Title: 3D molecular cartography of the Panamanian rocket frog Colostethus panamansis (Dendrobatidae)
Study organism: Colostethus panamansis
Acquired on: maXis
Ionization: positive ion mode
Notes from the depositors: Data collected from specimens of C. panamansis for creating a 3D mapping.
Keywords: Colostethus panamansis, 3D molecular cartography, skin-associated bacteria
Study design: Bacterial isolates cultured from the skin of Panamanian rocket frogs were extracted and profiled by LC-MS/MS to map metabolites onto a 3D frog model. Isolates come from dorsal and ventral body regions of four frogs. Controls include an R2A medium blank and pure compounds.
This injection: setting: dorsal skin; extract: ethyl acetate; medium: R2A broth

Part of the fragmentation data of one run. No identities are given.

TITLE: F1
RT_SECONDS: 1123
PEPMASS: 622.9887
# m/z	norm. int.
287.944	6.7
289.944	6.4
331.954	13.5
351.957	8.0
393.969	31.3
413.974	16.5
415.970	17.5
455.986	20.6
457.980	7.5
475.992	26.4
477.987	43.2
540.004	100.0
541.008	17.1
558.014	32.1

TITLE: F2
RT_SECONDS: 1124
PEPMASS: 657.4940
# m/z	norm. int.
114.055	16.7
131.082	92.3
132.086	10.1
149.090	8.5
149.128	7.4
157.061	10.6
175.068	8.7
233.225	8.0
318.279	15.7
363.304	9.5
381.308	100.0
382.309	29.8
399.314	25.3
400.323	12.6

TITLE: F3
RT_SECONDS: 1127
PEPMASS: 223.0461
# m/z	norm. int.
114.948	27.7
133.098	26.3
143.081	25.3
147.077	28.0
163.083	23.7
165.019	24.7
168.117	52.3
175.974	26.0
191.000	78.0
204.153	30.7
207.032	100.0

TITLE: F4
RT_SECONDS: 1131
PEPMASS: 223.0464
# m/z	norm. int.
126.089	31.6
148.090	45.7
149.050	26.5
165.068	25.8
169.039	29.9
174.978	31.3
190.998	57.4
206.153	26.8
207.030	92.1
209.011	100.0
210.011	62.5
215.987	24.7
217.004	25.8
221.072	29.9

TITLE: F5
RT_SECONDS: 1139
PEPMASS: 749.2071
# m/z	norm. int.
182.101	18.0
195.012	14.3
195.096	13.5
267.125	16.1
303.100	15.0
305.151	13.5
312.138	13.7
385.179	13.5
445.242	14.6
522.178	14.2
569.270	20.6
659.270	100.0
660.271	36.9
703.273	29.3

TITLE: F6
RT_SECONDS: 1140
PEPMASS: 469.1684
# m/z	norm. int.
129.108	100.0
145.048	93.0
145.109	72.1
203.104	83.5
211.087	84.4
217.116	90.4
225.167	68.7
272.862	84.4
275.108	98.2
323.046	67.8
334.243	70.4
401.242	86.9
403.253	75.6
424.451	69.6

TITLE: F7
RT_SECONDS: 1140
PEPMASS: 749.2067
# m/z	norm. int.
197.076	22.3
274.943	22.1
307.047	20.4
307.121	20.0
335.241	23.1
399.191	20.2
472.910	22.3
567.257	21.0
613.266	51.3
657.293	20.6
659.267	100.0
660.264	44.7
703.268	33.6
747.316	28.0

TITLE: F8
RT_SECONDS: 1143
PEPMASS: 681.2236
# m/z	norm. int.
100.055	15.9
109.063	21.0
121.066	20.8
121.099	21.0
173.088	18.2
179.070	35.4
183.064	16.9
249.104	16.2
287.141	26.6
399.208	17.4
497.206	17.0
591.278	100.0
592.282	21.3
635.261	42.5

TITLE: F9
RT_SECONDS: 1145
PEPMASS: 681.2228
# m/z	norm. int.
125.011	10.6
153.063	17.4
173.079	21.4
177.085	10.1
179.104	10.6
287.143	15.5
289.086	10.0
451.187	13.6
545.271	26.6
591.281	100.0
592.280	15.8
635.267	46.9
636.265	18.1
679.346	10.7

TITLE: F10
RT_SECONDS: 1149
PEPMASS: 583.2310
# m/z	norm. int.
164.073	42.6
181.073	43.1
193.083	74.0
251.122	58.3
261.118	41.2
271.079	49.0
283.281	53.9
291.063	50.0
308.304	48.5
323.178	74.0
353.189	48.5
401.334	44.6
558.000	100.0
558.032	64.7

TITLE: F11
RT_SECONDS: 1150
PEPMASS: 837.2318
# m/z	norm. int.
109.028	36.4
111.041	50.8
165.084	31.8
199.097	45.8
237.118	31.8
265.108	100.0
295.195	32.9
301.171	43.6
309.268	40.9
471.231	32.9
481.275	34.5
747.301	79.5
748.314	32.2
819.355	31.8

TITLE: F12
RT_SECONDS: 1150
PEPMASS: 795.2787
# m/z	norm. int.
111.046	34.9
140.065	29.5
163.110	38.2
177.085	28.6
219.137	34.0
287.146	30.1
319.735	33.7
369.231	30.4
397.114	30.7
659.342	51.3
705.348	48.9
706.356	69.5
708.344	35.2
749.338	100.0

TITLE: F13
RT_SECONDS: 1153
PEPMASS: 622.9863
# m/z	norm. int.
289.943	7.8
331.953	14.1
351.961	12.6
373.962	7.4
393.969	20.7
413.975	16.1
415.969	16.1
455.985	22.1
457.982	8.5
475.994	22.0
477.987	40.4
540.004	100.0
541.005	11.8
558.014	27.9

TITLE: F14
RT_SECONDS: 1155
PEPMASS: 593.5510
# m/z	norm. int.
116.069	6.1
123.041	6.0
137.099	4.8
139.070	5.7
171.100	5.8
269.139	4.7
309.326	17.1
310.310	100.0
311.315	37.9
327.335	26.3
328.343	9.3
338.361	6.1
377.265	6.4
591.388	5.6

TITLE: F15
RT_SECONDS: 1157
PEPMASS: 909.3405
# m/z	norm. int.
98.060	72.9
111.078	60.4
115.079	91.8
116.078	56.6
305.145	64.1
347.337	55.3
380.142	57.8
418.731	61.0
441.044	57.8
546.456	72.3
660.369	62.2
819.429	100.0
880.446	86.7
902.801	62.9

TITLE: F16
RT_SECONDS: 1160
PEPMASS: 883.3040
# m/z	norm. int.
131.035	56.1
183.066	47.8
265.123	44.3
267.125	55.7
273.098	41.7
279.080	41.7
357.162	53.0
481.297	58.7
683.012	48.3
791.426	50.0
836.931	43.0
880.460	72.6
880.937	100.0
881.466	86.9

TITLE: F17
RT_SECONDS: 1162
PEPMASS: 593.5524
# m/z	norm. int.
97.065	3.5
197.085	3.4
227.122	3.9
251.128	3.2
282.280	4.3
292.195	4.5
295.154	4.1
309.328	9.3
310.309	100.0
311.315	18.8
312.307	3.5
327.337	25.1
328.339	5.7
591.557	3.9

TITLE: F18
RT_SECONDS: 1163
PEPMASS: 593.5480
# m/z	norm. int.
165.049	3.4
265.128	3.0
274.107	3.8
282.293	3.3
293.137	3.1
293.168	5.6
309.325	11.9
310.271	3.1
310.310	100.0
311.313	19.1
312.311	5.8
327.336	24.3
328.335	3.9
331.161	3.3

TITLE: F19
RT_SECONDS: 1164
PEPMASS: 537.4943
# m/z	norm. int.
123.043	4.2
167.063	4.4
281.296	15.6
282.279	100.0
283.279	16.2
284.288	6.9
285.043	6.2
285.140	4.3
287.046	5.0
291.151	4.8
299.309	17.5
300.318	6.8
310.309	8.8
401.251	4.1

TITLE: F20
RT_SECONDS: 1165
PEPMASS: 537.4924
# m/z	norm. int.
123.041	11.1
137.056	5.3
193.086	5.9
213.002	5.5
281.293	22.7
282.279	100.0
283.023	7.5
283.287	20.9
299.306	44.4
301.321	5.8
311.291	5.7
341.173	6.1
432.416	5.6
459.224	6.2

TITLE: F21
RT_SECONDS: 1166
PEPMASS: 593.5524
# m/z	norm. int.
109.103	3.8
173.085	3.6
239.085	3.5
277.141	4.3
282.280	3.9
309.321	17.3
310.308	100.0
311.311	22.0
312.319	3.4
327.336	39.3
328.339	5.6
546.267	4.0
547.278	6.0
591.269	9.5

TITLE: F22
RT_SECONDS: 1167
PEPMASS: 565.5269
# m/z	norm. int.
127.050	7.4
171.100	7.9
191.186	7.2
281.289	20.1
282.273	74.8
283.282	27.8
299.309	19.5
309.332	16.3
310.307	100.0
311.316	27.8
327.340	27.8
477.207	11.7
563.324	7.7
563.363	7.9

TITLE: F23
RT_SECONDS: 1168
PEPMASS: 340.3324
# m/z	norm. int.
97.065	41.7
111.118	52.0
123.044	46.6
150.130	49.5
159.115	52.0
253.153	54.9
268.272	37.7
279.166	79.9
281.128	44.1
294.163	37.7
295.163	60.8
324.212	40.7
325.245	40.7
338.338	100.0

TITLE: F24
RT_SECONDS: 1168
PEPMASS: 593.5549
# m/z	norm. int.
107.088	3.7
109.045	3.3
209.078	4.5
295.148	3.8
308.295	7.9
309.331	27.2
310.310	100.0
311.310	17.6
321.140	3.7
321.248	4.1
327.336	29.1
338.338	5.9
591.280	7.1
591.388	4.2

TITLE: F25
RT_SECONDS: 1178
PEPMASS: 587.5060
# m/z	norm. int.
103.107	77.7
123.038	96.2
139.055	67.7
151.120	97.7
179.111	68.5
213.107	70.0
230.155	69.2
285.126	86.2
293.173	75.4
319.181	84.6
320.293	69.2
322.305	100.0
369.947	70.8
584.310	67.7

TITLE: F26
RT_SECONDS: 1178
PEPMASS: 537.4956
# m/z	norm. int.
140.107	3.3
193.081	6.9
211.137	3.2
254.251	5.9
265.122	3.0
281.297	16.9
282.279	100.0
283.282	13.0
284.289	4.9
285.054	4.8
299.307	15.1
310.302	4.6
367.193	3.6
485.306	3.1

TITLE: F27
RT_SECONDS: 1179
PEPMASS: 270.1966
# m/z	norm. int.
98.056	10.2
109.104	6.8
126.091	7.9
140.108	22.8
168.101	51.3
169.107	10.6
197.123	5.7
207.121	6.0
207.149	21.7
208.149	9.4
224.129	11.2
225.159	100.0
226.161	23.4
230.135	10.4

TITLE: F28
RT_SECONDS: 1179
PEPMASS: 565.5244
# m/z	norm. int.
281.297	23.9
282.279	100.0
283.279	15.9
284.284	6.6
299.306	18.5
300.308	5.2
309.326	11.9
310.310	90.3
311.311	19.4
312.317	3.7
327.337	15.4
328.341	6.5
477.207	4.1
563.414	6.0

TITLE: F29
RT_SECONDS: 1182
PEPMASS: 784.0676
# m/z	norm. int.
126.060	48.5
131.115	48.5
169.081	100.0
233.150	70.7
255.110	46.5
286.154	99.5
323.184	57.1
424.131	52.0
554.030	66.1
588.565	48.5
715.005	65.1
781.151	65.1
781.406	59.1
781.548	63.6

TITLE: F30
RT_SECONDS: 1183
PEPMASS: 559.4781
# m/z	norm. int.
120.107	71.2
124.052	100.0
163.109	92.4
163.143	72.7
178.084	85.7
202.090	79.6
223.056	77.3
223.094	84.1
251.123	84.1
292.156	84.1
308.164	69.7
346.183	77.3
357.032	68.9
557.490	88.7

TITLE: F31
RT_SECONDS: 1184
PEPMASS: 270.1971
# m/z	norm. int.
112.079	9.6
137.094	6.2
139.117	8.4
140.106	18.9
167.118	23.7
168.101	44.1
179.115	6.6
207.149	43.1
224.129	14.7
225.159	100.0
226.144	13.2
226.164	17.1
227.147	11.5
230.140	15.2

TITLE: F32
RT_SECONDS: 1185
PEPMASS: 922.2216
# m/z	norm. int.
225.041	20.2
298.086	12.5
299.062	45.1
300.064	23.6
355.070	100.0
356.070	57.9
359.034	44.7
360.030	29.0
361.022	18.0
371.104	39.5
373.082	28.3
429.086	30.2
430.083	16.5
445.123	21.3

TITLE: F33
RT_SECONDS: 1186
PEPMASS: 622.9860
# m/z	norm. int.
125.989	9.0
287.948	9.2
289.942	8.5
331.954	11.4
351.960	9.4
393.970	25.3
413.977	10.0
415.968	11.3
455.989	18.3
475.993	30.7
477.990	37.1
540.006	100.0
541.015	11.3
558.014	37.5

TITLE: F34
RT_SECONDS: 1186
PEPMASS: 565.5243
# m/z	norm. int.
281.293	8.7
282.278	86.3
283.283	15.0
299.304	17.3
300.307	4.9
309.326	17.5
310.309	100.0
311.313	24.4
327.336	23.2

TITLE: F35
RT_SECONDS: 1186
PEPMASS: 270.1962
# m/z	norm. int.
109.064	4.3
109.103	4.3
140.105	7.6
150.092	6.4
167.117	10.4
168.101	37.3
182.088	4.2
196.128	7.3
207.149	27.4
208.150	5.6
212.129	4.5
225.158	100.0
226.159	21.3
239.051	5.2

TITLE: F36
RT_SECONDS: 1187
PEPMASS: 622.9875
# m/z	norm. int.
289.942	8.6
329.955	5.4
331.945	9.5
391.971	6.0
393.970	26.7
413.979	18.3
415.970	8.6
455.987	25.1
457.993	8.3
475.994	24.7
477.991	38.4
540.007	100.0
541.008	9.6
558.019	26.5

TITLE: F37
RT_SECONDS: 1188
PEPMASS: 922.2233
# m/z	norm. int.
223.062	19.8
285.012	13.4
297.083	18.1
299.060	37.5
341.014	21.3
355.069	100.0
356.067	49.6
359.025	35.3
360.023	17.1
371.099	44.6
373.088	19.8
429.089	48.0
430.085	14.7
445.120	16.6

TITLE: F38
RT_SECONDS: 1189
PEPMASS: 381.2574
# m/z	norm. int.
126.088	13.6
180.101	13.9
206.118	12.1
225.160	20.0
234.109	65.7
236.129	40.6
267.123	11.6
279.171	18.4
291.174	39.6
306.211	13.6
322.211	15.4
335.190	15.3
336.229	100.0
337.235	14.8

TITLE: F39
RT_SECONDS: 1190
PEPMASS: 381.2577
# m/z	norm. int.
112.081	20.6
126.090	28.4
180.104	15.2
189.119	18.5
225.159	16.3
234.113	42.7
236.128	28.8
263.143	19.8
279.169	21.8
291.169	100.0
292.172	20.4
336.228	94.6
337.235	30.7
379.178	14.9

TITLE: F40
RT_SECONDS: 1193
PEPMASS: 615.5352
# m/z	norm. int.
123.040	82.8
151.148	49.7
153.052	63.5
165.125	50.2
193.080	52.2
254.104	47.8
409.221	55.7
415.310	51.7
429.291	43.3
549.491	49.3
559.529	46.8
612.987	45.8
613.570	68.0
615.529	100.0

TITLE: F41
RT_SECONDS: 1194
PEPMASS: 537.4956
# m/z	norm. int.
177.085	2.7
240.967	2.6
243.150	3.0
254.247	3.7
271.273	2.7
281.296	15.5
282.278	100.0
283.284	24.5
284.287	2.9
299.060	3.0
299.306	14.1
310.305	4.6
310.337	2.6
361.237	2.7

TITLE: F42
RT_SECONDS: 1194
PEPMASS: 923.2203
# m/z	norm. int.
223.064	14.2
285.012	13.9
297.085	18.6
299.059	25.9
300.060	11.0
355.069	100.0
356.071	25.6
357.056	11.7
359.029	31.9
360.025	14.8
371.101	42.9
372.099	15.4
429.092	26.8
430.088	18.6

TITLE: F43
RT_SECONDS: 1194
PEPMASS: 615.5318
# m/z	norm. int.
123.113	100.0
137.059	89.4
173.054	70.2
189.167	66.0
195.118	73.8
196.100	66.0
205.155	68.1
239.137	65.3
311.169	65.3
345.245	69.5
371.273	77.3
559.513	97.2
560.525	70.2
613.573	68.8

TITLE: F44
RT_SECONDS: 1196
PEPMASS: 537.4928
# m/z	norm. int.
216.928	3.3
223.065	3.8
237.105	3.1
254.247	4.0
281.297	14.1
282.280	100.0
283.281	21.2
284.282	3.7
299.307	13.6
300.303	7.4
310.310	5.4
333.074	3.3
461.276	3.5
462.262	4.3

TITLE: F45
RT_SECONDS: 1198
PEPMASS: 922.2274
# m/z	norm. int.
167.056	14.0
223.062	13.8
285.009	19.5
299.061	43.8
300.059	18.2
341.017	11.4
355.070	100.0
356.066	25.8
357.066	19.6
359.031	53.6
371.100	36.5
372.101	23.4
429.086	31.0
445.116	19.0

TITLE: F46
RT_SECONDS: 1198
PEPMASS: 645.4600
# m/z	norm. int.
109.104	5.0
123.041	4.4
147.005	4.4
147.081	4.8
174.974	6.1
181.084	4.5
200.867	5.2
237.107	4.9
289.153	4.3
469.204	4.8
532.316	4.5
587.549	100.0
588.551	33.3
589.551	6.1

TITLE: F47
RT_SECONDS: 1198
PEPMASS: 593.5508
# m/z	norm. int.
102.069	7.3
131.040	9.9
197.078	8.2
233.016	6.8
251.125	8.0
296.993	6.6
308.296	6.9
309.325	12.8
310.310	100.0
311.182	8.1
311.312	25.2
327.335	28.8
589.562	9.7
590.563	18.3

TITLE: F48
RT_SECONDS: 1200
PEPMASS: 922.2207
# m/z	norm. int.
285.007	14.4
299.063	29.2
300.058	13.5
355.069	100.0
356.066	15.9
357.073	16.6
359.030	35.7
360.028	12.5
371.098	26.9
373.092	15.1
429.090	34.2
430.093	13.6
445.121	16.1
447.118	11.7

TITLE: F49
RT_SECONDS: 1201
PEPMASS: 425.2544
# m/z	norm. int.
96.927	28.4
167.109	31.0
197.079	25.1
210.151	23.4
228.234	28.8
251.025	43.8
282.174	24.6
298.164	100.0
299.163	27.7
315.119	25.3
378.232	35.0
382.234	48.9
382.269	30.5
409.274	29.3

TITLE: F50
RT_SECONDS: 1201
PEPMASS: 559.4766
# m/z	norm. int.
211.098	48.6
223.055	62.3
226.046	61.8
226.914	49.2
227.056	77.6
267.990	52.5
277.150	50.3
281.135	50.3
301.061	51.4
357.060	100.0
358.061	75.4
377.248	53.0
525.311	49.7
557.478	82.5

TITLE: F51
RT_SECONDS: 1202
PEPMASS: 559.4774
# m/z	norm. int.
183.062	30.1
196.975	24.3
217.109	28.2
226.041	23.8
229.046	23.8
251.038	100.0
285.009	30.7
317.091	23.5
332.945	25.1
421.313	30.7
474.250	24.3
516.295	23.8
518.235	27.6
557.484	33.7

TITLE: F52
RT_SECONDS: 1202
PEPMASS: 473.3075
# m/z	norm. int.
97.069	11.6
98.066	11.9
175.148	12.3
183.013	12.7
209.071	12.5
265.106	13.5
270.982	11.9
282.102	13.1
292.229	17.0
338.046	13.9
356.263	11.7
364.276	12.9
373.182	12.2
471.324	100.0

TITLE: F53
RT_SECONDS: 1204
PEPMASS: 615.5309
# m/z	norm. int.
104.992	36.9
128.954	42.5
135.000	43.4
151.047	44.2
158.963	37.3
216.921	58.0
218.926	55.8
226.950	100.0
262.945	47.2
358.294	36.5
374.088	39.9
488.964	43.4
559.526	49.4
613.558	71.3

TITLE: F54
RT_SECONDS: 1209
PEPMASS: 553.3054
# m/z	norm. int.
123.045	10.9
133.000	12.6
158.964	33.5
166.062	12.1
216.923	59.0
226.009	10.4
226.951	100.0
251.022	24.6
283.280	13.3
296.257	16.3
352.892	20.6
519.332	10.6
550.624	46.5
551.633	51.0

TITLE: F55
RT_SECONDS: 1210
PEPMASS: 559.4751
# m/z	norm. int.
158.964	96.3
162.052	13.4
216.919	71.2
218.918	28.8
226.951	100.0
227.949	13.3
253.040	12.1
257.191	12.2
283.270	11.5
287.013	20.7
300.978	17.5
333.156	10.6
482.262	11.5
557.507	13.8

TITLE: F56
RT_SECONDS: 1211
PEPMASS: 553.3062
# m/z	norm. int.
137.056	28.5
148.006	18.7
157.097	23.2
158.963	82.0
164.997	33.2
197.130	20.5
207.098	19.4
216.921	100.0
218.917	24.1
226.951	94.2
282.273	29.3
372.103	21.9
550.630	85.3
551.628	47.6

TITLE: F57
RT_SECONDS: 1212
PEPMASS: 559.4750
# m/z	norm. int.
148.942	9.0
158.963	46.5
204.067	6.1
216.923	100.0
217.098	5.5
218.921	34.8
226.951	81.4
231.106	5.8
284.991	5.7
342.864	6.1
354.898	7.2
457.271	5.5
511.227	5.3
536.373	6.3

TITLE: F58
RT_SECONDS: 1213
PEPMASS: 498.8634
# m/z	norm. int.
119.093	7.3
123.038	6.7
134.989	4.5
157.191	4.6
158.964	100.0
169.045	6.5
226.912	6.0
226.949	83.9
227.950	9.6
233.983	5.2
409.260	5.7
433.257	8.5
452.281	4.6
497.360	7.5

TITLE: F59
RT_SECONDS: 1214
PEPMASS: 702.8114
# m/z	norm. int.
158.962	15.7
226.951	100.0
227.954	3.1
294.935	5.4
362.926	14.2
430.912	3.0

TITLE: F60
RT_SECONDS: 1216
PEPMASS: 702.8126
# m/z	norm. int.
158.963	24.4
226.951	100.0
227.954	4.4
294.938	5.4
362.927	16.2
430.917	6.6
587.560	2.2
